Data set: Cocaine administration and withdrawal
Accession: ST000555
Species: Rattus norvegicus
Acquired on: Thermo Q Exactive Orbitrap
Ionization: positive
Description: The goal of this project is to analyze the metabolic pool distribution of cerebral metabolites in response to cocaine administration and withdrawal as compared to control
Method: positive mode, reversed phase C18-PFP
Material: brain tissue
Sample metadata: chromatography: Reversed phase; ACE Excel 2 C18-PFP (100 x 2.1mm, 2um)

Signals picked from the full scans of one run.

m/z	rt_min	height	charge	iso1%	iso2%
216.1	1.75	6.5e4	-	-	-
301.0	1.75	5.3e4	-	-	-
265.9	1.75	3.4e4	-	-	-
346.1	1.75	5.0e4	-	-	-
305.6	1.75	3.3e4	-	-	-
372.1	1.75	3.2e4	-	-	-
220.0	1.76	7.1e4	-	-	-
201.0	1.76	6.9e4	-	-	-
250.2	1.76	6.2e4	-	-	-
184.1	1.76	4.8e4	-	-	-
228.2	1.76	4.7e4	-	-	-
357.9	1.76	4.0e4	-	-	-
226.1	1.76	3.0e4	-	-	-
455.2	1.76	2.6e4	-	-	-
464.1	1.77	3.1e4	1	29	25
177.1	1.77	2.8e4	-	-	-
290.1	1.78	8.0e4	1	18	-
95.2	1.78	3.9e4	-	-	-
222.2	1.78	3.8e4	-	-	-
105.2	1.78	3.2e4	-	-	-
237.1	1.78	2.7e4	-	-	-
458.1	1.79	7.6e4	-	-	-
610.3	1.79	5.0e4	1	23	-
333.2	1.79	3.5e4	-	-	-
148.1	1.79	3.2e4	-	-	-
505.8	1.80	3.9e4	-	-	-
332.2	1.80	2.6e4	-	-	-
251.2	1.81	1.1e5	-	-	-
257.2	1.81	8.3e4	-	-	-
384.9	1.81	7.6e4	-	-	-
204.1	1.81	3.7e4	-	-	-
257.0	1.81	8.1e4	-	-	-
161.1	1.81	2.9e4	-	-	-
413.9	1.82	1.2e5	1	27	-
239.1	1.82	1.1e5	1	14	-
218.2	1.82	5.7e4	-	-	-
522.2	1.82	2.8e4	-	-	-
586.7	1.83	6.4e4	1	33	-
452.1	1.83	3.4e4	1	45	-
83.0	1.83	3.0e4	-	-	-
233.9	1.83	7.5e4	-	-	-
532.6	1.83	6.9e4	1	13	-
128.3	1.83	6.8e4	-	-	-
341.9	1.83	6.3e4	-	-	-
345.3	1.83	4.7e4	-	-	-
287.0	1.83	4.0e4	-	-	-
144.2	1.84	6.3e4	-	-	-
307.4	1.84	3.1e4	-	-	-
243.4	1.85	9.5e4	-	-	-
172.2	1.85	7.2e4	-	-	-
338.3	1.85	5.2e4	-	-	-
302.3	1.85	3.2e4	-	-	-
330.1	1.85	7.9e4	-	-	-
333.2	1.85	4.6e4	-	-	-
264.1	1.85	4.0e4	-	-	-
225.1	1.86	1.0e5	-	-	-
120.2	1.86	8.0e4	-	-	-
333.9	1.86	5.9e4	-	-	-
226.0	1.86	5.0e4	-	-	-
265.0	1.86	4.0e4	-	-	-
509.6	1.86	2.9e4	1	42	-
296.8	1.86	2.6e4	-	-	-
411.9	1.86	2.6e4	-	-	-
311.1	1.87	1.0e5	1	27	-
246.2	1.87	3.5e4	-	-	-
370.0	1.88	4.4e4	-	-	-
203.1	1.88	5.6e4	-	-	-
269.1	1.88	4.9e4	-	-	-
362.1	1.88	3.8e4	-	-	-
383.8	1.88	3.7e4	-	-	-
250.3	1.88	3.0e4	-	-	-
371.0	1.88	2.9e4	-	-	-
406.0	1.88	2.6e4	-	-	-
221.1	1.89	7.1e4	-	-	-
628.7	1.89	4.7e4	-	-	-
682.0	1.89	4.5e4	1	34	-
524.9	1.89	4.0e4	-	-	-
404.2	1.90	4.0e4	1	42	-
436.3	1.90	7.2e4	-	-	-
653.7	1.90	3.3e4	1	39	-
352.1	1.91	6.5e4	-	-	-
418.1	1.91	6.5e4	1	32	-
478.9	1.91	5.9e4	-	-	-
455.5	1.91	5.4e4	-	-	-
315.2	1.91	4.4e4	-	-	-
384.8	1.92	9.3e4	-	-	-
428.6	1.92	4.7e4	1	25	-
385.3	1.93	2.8e4	-	-	-
352.9	1.93	9.9e4	-	-	-
227.0	1.93	8.8e4	-	-	-
389.1	1.93	4.3e4	1	40	-
529.2	1.93	2.6e4	1	40	-
513.8	1.94	5.8e4	-	-	-
514.5	1.94	5.0e4	-	-	-
503.9	1.94	5.0e4	1	26	23
189.1	1.94	4.6e4	-	-	-
528.4	1.94	3.8e4	-	-	-
787.7	1.95	8.2e4	1	31	-
536.7	1.95	6.9e4	1	26	14
536.0	1.95	3.6e4	-	-	-
353.3	1.95	3.3e4	-	-	-
212.1	1.95	1.1e5	-	-	-
499.1	1.95	6.6e4	1	23	-
501.2	1.95	6.4e4	1	44	-
226.2	1.95	4.4e4	-	-	-
351.5	1.95	3.6e4	-	-	-
449.2	1.95	3.3e4	-	-	-
219.1	1.95	2.9e4	-	-	-
467.6	1.95	2.7e4	-	-	-
264.0	1.96	3.6e4	-	-	-
434.5	1.96	3.3e4	1	37	-
681.9	1.96	3.0e4	-	-	-
164.9	1.97	5.6e4	-	-	-
341.9	1.97	3.8e4	-	-	-
234.0	1.97	3.1e4	-	-	-
445.9	1.97	9.1e4	-	-	-
223.2	1.97	6.8e4	-	-	-
155.1	1.97	3.7e4	-	-	-
152.2	1.98	6.3e4	-	-	-
420.2	1.98	3.2e4	1	23	-
601.4	1.99	6.9e4	-	-	-
524.9	1.99	3.4e4	1	35	-
373.1	1.99	3.0e4	-	-	-
593.9	1.99	9.9e4	1	26	-
361.5	1.99	7.7e4	-	-	-
492.0	1.99	4.4e4	-	-	-
673.9	1.99	3.2e4	-	-	-
602.1	2.00	1.0e5	1	10	-
242.2	2.00	5.0e4	-	-	-
319.1	2.00	4.7e4	-	-	-
238.3	2.01	6.4e4	-	-	-
438.1	2.01	5.9e4	-	-	-
237.2	2.01	5.3e4	-	-	-
184.2	2.01	4.6e4	-	-	-
738.6	2.01	3.3e4	-	-	-
239.2	2.01	2.7e4	-	-	-
520.0	2.02	1.1e5	1	24	-
382.1	2.02	6.7e4	1	36	-
473.2	2.02	3.3e4	-	-	-
536.2	2.02	2.7e4	-	-	-
579.0	2.02	2.7e4	-	-	-
731.9	2.02	4.9e4	1	35	-
381.4	2.02	3.7e4	-	-	-
737.8	2.02	3.3e4	-	-	-
467.7	2.02	2.6e4	-	-	-
316.3	2.03	1.0e5	1	22	-
257.1	2.03	7.3e4	-	-	-
578.5	2.03	6.9e4	1	28	-
195.3	2.03	6.9e4	-	-	-
380.3	2.03	5.6e4	-	-	-
768.0	2.03	5.6e4	1	63	27
756.6	2.03	5.3e4	-	-	-
698.8	2.04	7.6e4	-	-	-
545.8	2.04	7.5e4	-	-	-
409.8	2.04	5.6e4	-	-	-
629.0	2.05	9.0e4	-	-	-
374.2	2.05	7.7e4	-	-	-
232.1	2.05	7.2e4	1	26	-
201.1	2.05	5.1e4	-	-	-
428.1	2.05	3.9e4	-	-	-
233.2	2.05	2.8e4	-	-	-
665.9	2.05	6.6e4	-	-	-
315.2	2.05	5.8e4	-	-	-
263.9	2.05	4.0e4	-	-	-
230.0	2.05	3.4e4	-	-	-
231.1	2.05	3.3e4	-	-	-
351.3	2.05	2.8e4	-	-	-
418.9	2.06	1.0e5	-	-	-
229.0	2.06	8.5e4	-	-	-
598.0	2.06	7.9e4	1	29	-
418.0	2.06	7.6e4	-	-	-
458.0	2.06	4.5e4	1	28	-
293.4	2.06	3.9e4	-	-	-
447.9	2.06	3.4e4	-	-	-
226.3	2.06	3.0e4	-	-	-
657.4	2.07	8.6e4	1	34	-
329.4	2.07	5.6e4	-	-	-
627.6	2.07	3.9e4	-	-	-
261.1	2.07	3.0e4	-	-	-
429.2	2.07	3.0e4	1	34	-
494.1	2.07	2.9e4	-	-	-
237.2	2.09	8.3e4	-	-	-
509.7	2.09	7.3e4	-	-	-
389.1	2.09	4.7e4	-	-	-
467.1	2.09	2.9e4	-	-	-
238.2	2.09	1.2e5	-	-	-
468.8	2.09	7.9e4	-	-	-
475.2	2.09	3.7e4	-	-	-
471.1	2.09	3.3e4	-	-	-
472.2	2.09	2.6e4	-	-	-
510.7	2.10	5.0e4	-	-	-
937.1	2.10	2.7e4	1	80	-
403.2	2.11	1.1e5	1	44	9
240.1	2.11	5.3e4	1	27	-
255.0	2.11	4.8e4	-	-	-
257.0	2.11	3.8e4	-	-	-
743.8	2.11	3.5e4	-	-	-
417.3	2.11	2.7e4	-	-	-
519.8	2.12	8.2e4	-	-	-
374.9	2.12	8.2e4	-	-	-
357.3	2.12	7.4e4	-	-	-
374.2	2.12	5.5e4	-	-	-
295.1	2.12	5.4e4	-	-	-
714.7	2.12	2.7e4	-	-	-
380.3	2.12	2.9e4	-	-	-
258.9	2.13	5.4e4	1	31	-
423.5	2.13	4.6e4	-	-	-
393.2	2.13	3.3e4	1	31	-
264.0	2.13	3.1e4	-	-	-
279.9	2.13	3.1e4	-	-	-
316.1	2.14	4.0e4	-	-	-
445.3	2.14	2.8e4	-	-	-
228.2	2.14	4.1e4	-	-	-
218.1	2.14	3.5e4	-	-	-
517.0	2.15	5.3e4	1	32	-
251.2	2.15	4.4e4	-	-	-
278.2	2.15	3.1e4	-	-	-
252.1	2.15	2.8e4	-	-	-
445.9	2.15	2.8e4	-	-	-
261.3	2.15	2.7e4	-	-	-
416.1	2.16	7.7e4	-	-	-
239.2	2.16	2.9e4	-	-	-
304.2	2.16	3.1e4	-	-	-
632.2	2.16	2.7e4	1	49	-
300.2	2.17	6.0e4	-	-	-
192.2	2.17	4.8e4	-	-	-
375.9	2.17	3.9e4	-	-	-
322.4	2.17	2.6e4	-	-	-
377.8	2.18	5.9e4	-	-	-
403.0	2.18	4.8e4	-	-	-
436.1	2.18	4.7e4	1	33	-
193.3	2.18	3.3e4	-	-	-
270.0	2.18	3.2e4	-	-	-
354.6	2.18	3.1e4	-	-	-
213.0	2.18	8.4e4	-	-	-
372.2	2.18	4.4e4	-	-	-
83.0	2.18	3.9e4	-	-	-
194.1	2.19	5.4e4	-	-	-
354.2	2.20	1.1e5	1	26	-
397.9	2.20	9.5e4	-	-	-
817.4	2.20	7.9e4	-	-	-
223.2	2.20	7.3e4	-	-	-
819.1	2.20	5.5e4	-	-	-
909.2	2.20	3.7e4	-	-	-
917.4	2.20	3.6e4	1	41	-
809.1	2.20	3.3e4	-	-	-
490.4	2.20	2.9e4	-	-	-
338.9	2.20	2.8e4	-	-	-
430.9	2.20	9.6e4	1	20	-
264.9	2.20	4.5e4	-	-	-
372.9	2.20	3.4e4	-	-	-
281.2	2.21	1.1e5	-	-	-
117.1	2.21	9.3e4	-	-	-
134.2	2.21	4.1e4	-	-	-
99.1	2.21	4.0e4	-	-	-
318.0	2.21	3.3e4	-	-	-
526.4	2.21	2.8e4	-	-	-
264.4	2.21	2.7e4	-	-	-
525.8	2.22	6.5e4	-	-	-
239.2	2.22	8.0e4	-	-	-
261.2	2.22	6.9e4	-	-	-
147.1	2.22	5.0e4	-	-	-
164.1	2.22	4.7e4	-	-	-
394.6	2.22	2.9e4	-	-	-
342.6	2.23	3.8e4	-	-	-
684.0	2.23	2.7e4	-	-	-
465.4	2.24	3.2e4	-	-	-
579.8	2.24	3.1e4	-	-	-
510.4	2.24	3.0e4	1	53	-
434.8	2.24	2.8e4	-	-	-
383.2	2.24	2.7e4	-	-	-
295.1	2.25	6.2e4	-	-	-
494.9	2.25	5.6e4	-	-	-
696.6	2.26	4.5e4	-	-	-
301.3	2.27	8.8e4	1	32	-
650.6	2.27	2.7e4	-	-	-
367.9	2.28	1.0e5	-	-	-
764.5	2.28	5.1e4	-	-	-
324.1	2.28	4.8e4	-	-	-
651.2	2.28	2.8e4	1	28	-
481.9	2.29	8.8e4	-	-	-
764.9	2.29	3.4e4	-	-	-
389.4	2.29	3.1e4	-	-	-
709.8	2.29	2.7e4	-	-	-
300.3	2.31	6.0e4	-	-	-
129.2	2.31	3.6e4	-	-	-
292.4	2.31	3.5e4	-	-	-
372.1	2.31	5.9e4	-	-	-
522.2	2.31	3.3e4	-	-	-
364.2	2.31	3.0e4	1	26	-
221.2	2.31	2.7e4	-	-	-
356.0	2.32	8.0e4	-	-	-
372.9	2.32	7.7e4	1	27	-
206.1	2.32	7.5e4	-	-	-
306.2	2.33	7.9e4	1	21	-
507.7	2.33	2.7e4	1	29	-
357.4	2.33	2.6e4	-	-	-
226.1	2.34	4.6e4	-	-	-
431.1	2.34	3.3e4	-	-	-
567.4	2.34	3.1e4	-	-	-
515.1	2.34	2.7e4	-	-	-
574.3	2.35	7.2e4	1	32	-
295.1	2.35	6.3e4	1	23	-
176.1	2.35	5.4e4	-	-	-
159.1	2.35	4.7e4	-	-	-
571.8	2.35	3.7e4	-	-	-
577.8	2.35	3.1e4	1	51	-
488.1	2.35	3.0e4	-	-	-
557.9	2.35	2.9e4	-	-	-
925.3	2.35	2.8e4	-	-	-
479.8	2.35	2.7e4	-	-	-
172.1	2.35	4.9e4	-	-	-
137.2	2.35	3.9e4	-	-	-
441.5	2.36	3.1e4	-	-	-
397.8	2.36	3.0e4	-	-	-
195.1	2.37	8.5e4	-	-	-
87.2	2.37	6.2e4	-	-	-
440.8	2.37	4.9e4	-	-	-
162.1	2.37	4.0e4	-	-	-
80.3	2.37	3.0e4	-	-	-
292.4	2.37	3.0e4	-	-	-
654.0	2.37	2.6e4	1	47	-
92.5	2.38	3.1e4	-	-	-
704.3	2.39	4.6e4	-	-	-
686.3	2.40	4.4e4	-	-	-
703.9	2.40	3.8e4	-	-	-
454.4	2.40	2.8e4	-	-	-
262.2	2.40	7.0e4	1	29	-
267.1	2.40	5.3e4	-	-	-
454.8	2.40	3.2e4	-	-	-
523.0	2.40	2.8e4	-	-	-
527.0	2.41	6.2e4	-	-	-
395.5	2.41	5.4e4	-	-	-
813.2	2.42	8.0e4	-	-	-
705.2	2.42	3.2e4	-	-	-
813.8	2.42	1.1e5	-	-	-
413.0	2.42	8.1e4	1	23	-
375.1	2.42	7.7e4	-	-	-
976.2	2.42	4.1e4	-	-	-
529.5	2.42	3.3e4	-	-	-
610.6	2.42	3.1e4	-	-	-
650.5	2.43	3.8e4	-	-	-
160.2	2.43	3.5e4	-	-	-
669.5	2.43	2.9e4	1	67	-
253.9	2.44	8.6e4	1	25	-
283.2	2.44	6.0e4	-	-	-
305.2	2.44	4.9e4	-	-	-
253.3	2.44	3.4e4	-	-	-
240.2	2.44	3.1e4	-	-	-
564.7	2.44	2.8e4	-	-	-
610.1	2.44	2.6e4	-	-	-
477.3	2.45	1.2e5	1	26	-
651.2	2.45	7.1e4	-	-	-
314.1	2.45	4.4e4	-	-	-
545.4	2.45	4.0e4	-	-	-
642.8	2.45	3.8e4	1	57	-
868.0	2.45	3.8e4	-	-	-
482.8	2.45	2.7e4	-	-	-
577.5	2.45	2.6e4	-	-	-
794.4	2.45	1.2e5	-	-	-
168.4	2.45	6.9e4	-	-	-
576.8	2.45	3.2e4	-	-	-
370.2	2.45	3.0e4	-	-	-
354.1	2.46	1.2e5	1	25	-
360.1	2.46	9.7e4	-	-	-
361.0	2.46	7.5e4	-	-	-
440.3	2.46	7.3e4	-	-	-
105.1	2.46	4.0e4	-	-	-
719.2	2.46	3.3e4	-	-	-
659.7	2.46	2.8e4	-	-	-
571.4	2.47	1.0e5	1	25	-
457.4	2.47	4.6e4	-	-	-
649.8	2.47	4.4e4	-	-	-
761.3	2.47	3.8e4	-	-	-
228.2	2.47	6.3e4	-	-	-
488.5	2.47	4.6e4	-	-	-
218.1	2.47	4.5e4	-	-	-
435.9	2.47	3.7e4	-	-	-
480.9	2.48	4.5e4	-	-	-
703.6	2.48	4.5e4	1	37	-
174.1	2.48	3.1e4	-	-	-
469.5	2.49	9.9e4	1	27	-
234.1	2.49	2.7e4	-	-	-
486.2	2.50	3.1e4	-	-	-
402.5	2.50	7.5e4	-	-	-
199.0	2.50	6.9e4	-	-	-
214.0	2.50	5.3e4	-	-	-
983.4	2.50	4.0e4	-	-	-
215.0	2.50	2.7e4	-	-	-
300.1	2.51	8.4e4	1	34	-
179.2	2.51	4.8e4	-	-	-
797.5	2.51	3.8e4	-	-	-
143.2	2.51	3.4e4	-	-	-
736.8	2.51	2.8e4	-	-	-
784.5	2.52	2.6e4	1	46	-
597.4	2.52	1.0e5	-	-	-
365.2	2.52	9.7e4	-	-	-
446.9	2.52	9.7e4	-	-	-
449.0	2.52	8.8e4	-	-	-
442.4	2.52	6.8e4	-	-	-
